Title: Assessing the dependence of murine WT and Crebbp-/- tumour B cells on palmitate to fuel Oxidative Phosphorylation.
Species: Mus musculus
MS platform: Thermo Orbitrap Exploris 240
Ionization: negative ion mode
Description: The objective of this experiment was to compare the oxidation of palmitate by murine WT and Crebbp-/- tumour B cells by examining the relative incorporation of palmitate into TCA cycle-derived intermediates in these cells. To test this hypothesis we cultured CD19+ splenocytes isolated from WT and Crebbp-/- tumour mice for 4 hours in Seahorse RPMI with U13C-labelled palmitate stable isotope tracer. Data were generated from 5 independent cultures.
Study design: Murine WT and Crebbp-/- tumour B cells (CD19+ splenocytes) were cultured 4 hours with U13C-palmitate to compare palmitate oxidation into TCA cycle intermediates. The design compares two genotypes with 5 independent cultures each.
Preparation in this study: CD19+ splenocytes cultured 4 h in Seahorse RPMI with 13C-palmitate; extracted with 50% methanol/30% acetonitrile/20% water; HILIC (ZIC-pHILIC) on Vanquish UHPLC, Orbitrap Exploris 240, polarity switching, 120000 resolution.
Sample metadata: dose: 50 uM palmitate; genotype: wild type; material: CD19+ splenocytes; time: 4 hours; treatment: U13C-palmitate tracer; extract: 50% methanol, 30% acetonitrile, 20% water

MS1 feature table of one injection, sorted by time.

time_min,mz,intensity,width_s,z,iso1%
6.25,233.924,1.3e5,11,-,-
6.25,132.954,8.2e4,11,-,-
6.25,190.036,7.2e4,12,-,-
6.25,419.933,7.1e4,14,-,-
6.25,633.018,5.2e4,12,-,-
6.25,275.098,4.8e4,9,-,-
6.25,389.889,4.7e4,12,-,-
6.25,293.997,4.1e4,18,-,-
6.25,244.023,4.0e4,15,-,-
6.25,246.048,3.6e4,10,-,-
6.25,330.166,3.3e4,12,-,-
6.27,94.925,7.0e5,6,-,-
6.27,417.180,6.5e5,12,1,24
6.27,287.912,3.5e5,10,1,15
6.27,134.895,3.2e5,28,-,-
6.27,364.889,2.6e5,8,1,15
6.27,183.082,1.9e5,5,-,-
6.27,273.101,1.2e5,11,-,-
6.27,346.879,1.1e5,6,-,-
6.27,290.906,1.1e5,11,-,-
6.27,234.921,1.0e5,8,-,-
6.27,421.930,1.0e5,13,-,-
6.27,162.842,9.3e4,6,-,-
6.27,328.169,9.2e4,13,-,-
6.27,365.968,9.0e4,15,-,-
6.27,310.902,8.4e4,6,-,-
6.27,171.832,7.3e4,6,-,-
6.27,259.921,7.0e4,18,-,-
6.27,244.119,6.7e4,17,-,-
6.27,422.159,6.2e4,11,-,-
6.27,319.990,6.1e4,18,-,-
6.27,442.868,4.4e4,8,-,-
6.27,204.051,4.4e4,23,-,-
6.27,201.113,4.0e4,10,-,-
6.27,631.021,3.3e4,12,-,-
6.27,201.040,3.3e4,93,-,-
6.28,306.013,4.5e5,17,1,9
6.28,361.974,2.1e5,15,-,-
6.28,188.093,1.5e5,16,-,-
6.28,170.102,1.4e5,16,-,-
6.28,575.059,1.2e5,14,-,-
6.28,573.062,1.2e5,15,-,-
6.28,277.931,9.8e4,18,-,-
6.28,316.902,8.8e4,12,-,-
6.28,423.927,6.4e4,12,-,-
6.28,321.987,5.2e4,16,-,-
6.28,377.948,4.2e4,18,-,-
6.30,304.016,6.8e5,16,-,-
6.30,311.912,5.9e5,14,-,-
6.30,276.932,5.6e5,21,-,-
6.30,336.898,4.2e5,13,1,25
6.30,363.971,2.5e5,13,-,-
6.30,390.885,1.9e5,12,1,29
6.30,335.902,1.1e5,11,-,-
6.30,229.072,8.3e4,18,-,-
6.30,278.928,7.4e4,16,-,-
6.30,355.919,6.1e4,15,-,-
6.30,233.935,5.1e4,29,-,-
6.30,247.057,4.4e4,32,-,-
6.30,217.108,3.8e4,15,-,-
6.30,518.104,3.8e4,16,-,-
6.31,258.921,4.0e5,20,-,-
6.31,334.913,1.1e5,13,-,-
6.31,207.072,7.6e4,14,-,-
6.31,439.876,6.9e4,14,-,-
6.31,414.876,6.5e4,13,-,-
6.31,519.097,6.0e4,14,-,-
6.31,152.884,5.7e4,18,-,-
6.31,577.056,5.6e4,13,-,-
6.31,433.896,5.4e4,15,-,-
6.31,150.887,5.4e4,18,-,-
6.31,347.138,5.3e4,13,-,-
6.31,396.865,4.9e4,16,-,-
6.31,127.051,3.4e4,226,-,-
6.33,329.923,6.8e5,17,-,-
6.33,205.075,2.4e5,12,-,-
6.33,406.902,1.9e5,11,1,19
6.33,275.935,1.6e5,21,-,-
6.33,440.872,1.4e5,14,1,36
6.33,106.041,1.3e5,5,-,-
6.33,379.909,5.4e4,16,-,-
6.33,334.920,3.6e4,6,-,-
6.33,460.145,3.2e4,13,-,-
6.34,380.905,1.1e5,15,1,32
6.34,356.915,1.1e5,18,1,31
6.34,434.892,1.0e5,14,1,44
6.34,78.959,7.0e4,30,-,-
6.34,138.033,6.4e4,14,-,-
6.34,108.902,5.3e4,20,-,-
6.34,305.019,5.2e4,14,-,-
6.34,302.928,5.1e4,16,-,-
6.34,458.883,4.6e4,10,-,-
6.34,236.096,3.9e4,23,-,-
6.34,306.077,3.4e4,12,-,-
6.36,96.922,1.7e5,18,-,-
6.36,174.947,1.7e5,12,-,-
6.36,178.054,7.8e4,37,-,-
6.36,134.943,6.9e4,17,-,-
6.36,357.954,4.6e4,11,-,-
6.36,132.886,4.3e4,13,-,-
